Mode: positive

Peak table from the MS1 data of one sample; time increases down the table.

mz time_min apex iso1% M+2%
111.518 12.18 3.7e1 - -
187.921 12.18 2.5e1 - -
171.145 12.18 9.1e0 - -
165.985 12.18 8.1e0 - -
149.933 12.19 2.7e1 - -
391.283 12.19 1.6e1 - -
114.966 12.19 1.5e1 - -
111.965 12.19 9.2e0 - -
144.958 12.19 9.1e0 - -
613.411 12.21 1.6e1 - -
119.956 12.21 1.4e1 - -
187.977 12.21 5.9e0 - -
181.923 12.23 1.5e1 - -
128.955 12.23 1.2e1 - -
185.986 12.23 9.1e0 - -
244.877 12.23 9.1e0 - -
121.959 12.23 8.1e0 - -
183.923 12.24 1.3e1 - -
109.968 12.24 1.3e1 - -
112.964 12.24 9.0e0 - -
176.956 12.24 6.1e0 - -
250.864 12.26 2.1e1 - -
291.887 12.26 2.0e1 - -
528.395 12.26 9.1e0 - -
482.818 12.26 5.1e0 - -
158.963 12.28 3.3e1 - -
252.858 12.28 1.6e1 - -
188.981 12.28 6.1e0 - -
153.127 12.31 1.4e1 - -
267.896 12.31 1.3e1 - -
183.962 12.31 1.2e1 - -
126.967 12.31 8.1e0 - -
441.338 12.31 5.1e0 - -
103.959 12.33 1.3e1 - -
189.921 12.33 1.1e1 - -
174.964 12.33 7.1e0 - -
147.935 12.35 2.7e1 - -
154.966 12.35 2.3e1 - -
281.048 12.35 1.3e1 - -
185.989 12.36 1.0e1 - -
130.965 12.36 8.4e0 - -
161.973 12.36 7.1e0 - -
171.152 12.36 5.1e0 - -
135.970 12.38 2.8e1 - -
142.963 12.38 1.1e1 - -
379.283 12.38 7.1e0 - -
106.909 12.38 6.1e0 - -
109.971 12.40 1.1e1 - -
108.907 12.40 1.0e1 - -
266.890 12.41 6.1e0 - -
118.958 12.45 8.1e0 - -
137.964 12.46 3.3e1 - -
185.922 12.46 1.7e1 - -
244.886 12.46 1.5e1 - -
109.513 12.46 7.1e0 - -
186.980 12.48 3.2e1 - -
181.923 12.50 1.4e1 - -
246.874 12.50 8.1e0 - -
128.954 12.52 1.0e1 - -
410.343 12.52 9.1e0 - -
572.428 12.52 7.1e0 - -
241.880 12.53 3.4e1 - -
153.123 12.53 1.2e1 - -
113.016 12.53 8.1e0 - -
142.988 12.55 2.8e1 - -
241.886 12.55 2.5e1 - -
108.517 12.55 1.7e1 - -
556.426 12.55 1.0e1 - -
108.958 12.55 1.0e1 - -
178.987 12.55 8.6e0 - -
211.429 12.55 6.1e0 - -
179.068 12.57 7.1e0 - -
391.273 12.58 1.7e1 - -
184.927 12.58 1.7e1 - -
223.065 12.58 1.1e1 - -
381.075 12.62 3.2e1 - -
371.099 12.62 3.1e1 - -
245.877 12.63 3.2e1 - -
128.031 12.63 1.3e1 - -
276.047 12.65 2.4e1 - -
219.989 12.65 1.6e1 - -
126.963 12.65 1.2e1 - -
118.956 12.65 9.1e0 - -
382.081 12.67 5.1e0 - -
102.508 12.69 1.7e1 - -
184.922 12.70 1.3e1 - -
101.070 12.72 3.5e1 - -
153.958 12.72 1.5e1 - -
250.857 12.74 2.0e1 - -
512.401 12.75 1.3e1 - -
112.960 12.75 1.2e1 - -
484.385 12.75 1.2e1 - -
161.972 12.75 9.1e0 - -
267.896 12.77 1.1e1 - -
159.963 12.77 5.7e0 - -
187.925 12.79 2.1e1 - -
111.520 12.80 3.4e1 - -
149.931 12.80 2.5e1 - -
108.515 12.80 1.7e1 - -
335.274 12.80 1.0e1 - -
161.967 12.80 6.1e0 - -
114.960 12.82 2.3e1 - -
113.013 12.82 2.0e1 - -
468.386 12.82 1.3e1 - -
133.928 12.82 9.1e0 - -
183.963 12.82 8.1e0 - -
440.360 12.82 7.1e0 - -
119.959 12.84 1.4e1 - -
185.985 12.84 1.4e1 - -
293.879 12.86 1.6e1 - -
124.963 12.86 1.2e1 - -
147.938 12.87 3.3e1 - -
185.924 12.87 1.5e1 - -
112.517 12.87 1.4e1 - -
102.129 12.87 7.1e0 - -
512.412 12.89 8.1e0 - -
135.925 12.89 6.1e0 - -
128.947 12.91 7.3e0 - -
102.504 12.92 1.8e1 - -
252.859 12.92 1.5e1 - -
424.364 12.92 9.4e0 - -
149.020 12.94 1.5e1 - -
339.160 12.94 1.5e1 - -
246.875 12.94 9.1e0 - -
172.984 12.94 7.1e0 - -
100.621 12.94 6.5e0 - -
297.075 12.96 2.1e1 - -
103.962 12.96 1.3e1 - -
153.958 12.96 1.1e1 - -
252.855 12.97 1.8e1 - -
153.126 12.97 1.5e1 - -
154.965 12.99 2.8e1 - -
101.446 12.99 4.1e0 - -
135.973 13.01 2.0e1 - -
223.985 13.01 1.9e1 - -
179.067 13.01 7.1e0 - -
158.960 13.03 1.7e1 - -
128.032 13.04 1.4e1 - -
135.928 13.04 5.1e0 - -
100.960 13.06 2.4e1 - -
187.921 13.06 1.9e1 - -
155.973 13.06 5.1e0 - -
111.517 13.08 2.4e1 - -
284.907 13.08 1.4e1 - -
106.906 13.08 1.0e1 - -
634.440 13.11 1.3e1 - -
102.007 13.11 1.0e1 - -
114.014 13.11 8.1e0 - -
424.345 13.11 5.1e0 - -
142.988 13.13 2.6e1 - -
293.885 13.13 1.5e1 - -
149.018 13.13 1.4e1 - -
100.640 13.13 5.1e0 - -
114.070 13.13 4.6e0 - -
241.881 13.14 2.7e1 - -
272.889 13.14 1.4e1 - -
746.550 13.14 1.3e1 - -
128.027 13.14 1.0e1 - -
614.479 13.14 9.7e0 - -
118.962 13.14 8.1e0 - -
179.069 13.14 8.1e0 - -
254.858 13.16 9.2e0 - -
109.970 13.16 8.1e0 - -
111.520 13.20 2.4e1 - -
113.013 13.20 2.3e1 - -
295.887 13.20 1.2e1 - -
172.986 13.20 7.8e0 - -
183.921 13.20 7.1e0 - -
338.337 13.20 5.1e0 - -
114.963 13.21 1.3e1 - -
112.960 13.23 1.0e1 - -
137.965 13.26 2.2e1 - -
313.904 13.26 1.5e1 - -
140.947 13.26 1.3e1 - -
187.924 13.28 1.7e1 - -
153.958 13.28 7.1e0 - -
100.278 13.30 6.6e0 - -
100.955 13.31 2.8e1 - -
119.958 13.31 1.4e1 - -
297.077 13.33 1.5e1 - -
118.955 13.33 9.1e0 - -
313.896 13.35 1.3e1 - -
154.968 13.35 1.2e1 - -
391.800 13.35 8.1e0 - -
526.424 13.37 1.7e1 - -
281.045 13.37 1.3e1 - -
156.993 13.38 1.2e1 - -
174.956 13.38 7.2e0 - -
109.513 13.38 7.1e0 - -
149.935 13.40 2.5e1 - -
128.033 13.40 1.1e1 - -
614.476 13.42 1.7e1 - -
171.144 13.42 9.1e0 - -
105.958 13.42 5.5e0 - -
223.984 13.43 2.1e1 - -
112.516 13.43 1.9e1 - -
293.878 13.43 1.6e1 - -
179.068 13.43 1.3e1 - -
100.089 13.43 8.1e0 - -
252.853 13.45 1.9e1 - -
